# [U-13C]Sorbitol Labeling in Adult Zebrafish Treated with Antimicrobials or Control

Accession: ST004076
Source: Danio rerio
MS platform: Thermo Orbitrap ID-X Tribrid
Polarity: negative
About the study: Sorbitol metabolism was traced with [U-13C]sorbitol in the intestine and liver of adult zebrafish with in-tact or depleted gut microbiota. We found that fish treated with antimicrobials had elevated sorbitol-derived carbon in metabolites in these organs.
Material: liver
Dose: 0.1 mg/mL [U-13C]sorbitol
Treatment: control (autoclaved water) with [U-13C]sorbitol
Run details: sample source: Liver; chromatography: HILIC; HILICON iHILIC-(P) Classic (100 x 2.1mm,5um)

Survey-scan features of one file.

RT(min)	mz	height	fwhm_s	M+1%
1.48	388.180	2.8e4	3	-
1.48	530.349	2.8e4	3	-
1.48	213.015	2.0e4	3	-
1.48	197.118	1.8e4	4	-
1.48	255.160	1.6e4	6	-
1.48	259.154	1.2e4	5	-
1.48	259.118	1.2e4	5	-
1.48	372.166	1.1e4	4	-
1.48	350.164	1.0e4	3	-
1.48	155.108	9.4e3	4	-
1.48	455.220	9.2e3	3	-
1.48	229.108	7.9e3	6	-
1.48	319.176	7.7e3	3	-
1.48	435.252	7.4e3	3	-
1.48	308.027	6.9e3	6	-
1.49	129.092	5.5e4	3	-
1.49	187.134	5.5e4	4	-
1.49	545.315	4.7e4	3	41
1.49	545.279	4.6e4	3	35
1.49	626.346	4.3e4	3	53
1.49	217.144	3.7e4	3	-
1.49	173.423	2.9e4	4	-
1.49	215.165	2.7e4	3	-
1.49	527.268	2.6e4	2	-
1.49	397.186	2.2e4	3	-
1.49	336.148	2.2e4	2	-
1.49	231.123	2.1e4	3	-
1.49	364.180	2.1e4	2	-
1.49	154.087	2.1e4	3	-
1.49	648.388	1.8e4	3	-
1.49	332.117	1.8e4	3	-
1.49	201.149	1.8e4	2	-
1.49	261.134	1.5e4	3	-
1.49	543.299	1.4e4	3	-
1.49	247.118	1.4e4	6	-
1.49	360.149	1.4e4	6	-
1.49	168.103	1.4e4	3	-
1.49	243.124	1.4e4	3	-
1.49	504.333	1.2e4	2	-
1.49	386.163	1.2e4	2	-
1.49	320.153	1.1e4	3	-
1.49	269.139	9.7e3	3	-
1.49	221.082	9.3e3	3	-
1.49	295.191	9.1e3	5	-
1.49	247.082	8.6e3	4	-
1.49	135.045	7.9e3	3	-
1.49	235.118	7.4e3	4	-
1.49	289.165	7.2e3	4	-
1.49	311.186	7.2e3	3	-
1.49	87.045	6.0e3	5	-
1.49	287.150	6.0e3	4	-
1.49	295.156	5.8e3	3	-
1.49	540.329	5.8e3	4	-
1.49	409.236	5.3e3	4	-
1.49	179.046	5.2e3	5	-
1.49	125.097	5.1e3	3	-
1.49	238.072	4.8e3	3	-
1.49	480.309	1.0e5	3	30
1.49	177.092	9.6e4	3	15
1.49	580.361	7.5e4	3	32
1.49	524.278	6.8e4	3	29
1.49	532.322	6.7e4	3	-
1.49	173.082	6.5e4	5	-
1.49	578.346	6.0e4	3	28
1.49	517.284	5.4e4	3	28
1.49	163.076	5.4e4	3	-
1.49	362.164	5.0e4	3	19
1.49	290.106	4.5e4	2	-
1.49	582.377	4.4e4	3	42
1.49	185.082	4.2e4	4	-
1.49	132.825	4.1e4	3	-
1.49	199.097	4.0e4	3	-
1.49	132.827	3.8e4	3	-
1.49	256.065	3.1e4	3	-
1.49	173.424	3.1e4	2	-
1.49	115.076	2.7e4	3	-
1.49	203.129	2.7e4	3	-
1.49	478.294	2.7e4	3	29
1.49	568.362	2.3e4	3	-
1.49	215.128	2.3e4	3	-
1.49	197.082	2.3e4	3	-
1.49	217.108	2.3e4	3	-
1.49	242.049	2.1e4	3	-
1.49	211.097	2.1e4	3	-
1.49	213.113	2.0e4	3	-
1.49	524.299	2.0e4	3	-
1.49	242.176	2.0e4	3	-
1.49	215.092	1.9e4	3	-
1.49	229.144	1.9e4	10	-
1.49	436.283	1.9e4	3	-
1.49	149.061	1.8e4	4	-
1.49	202.079	1.7e4	5	-
1.49	133.076	1.7e4	3	-
1.49	101.061	1.6e4	3	-
1.49	183.139	1.6e4	8	-
1.49	133.077	1.6e4	3	-
1.49	225.113	1.5e4	2	-
1.49	262.075	1.5e4	3	-
1.49	318.138	1.4e4	3	-
1.49	482.349	1.3e4	3	-
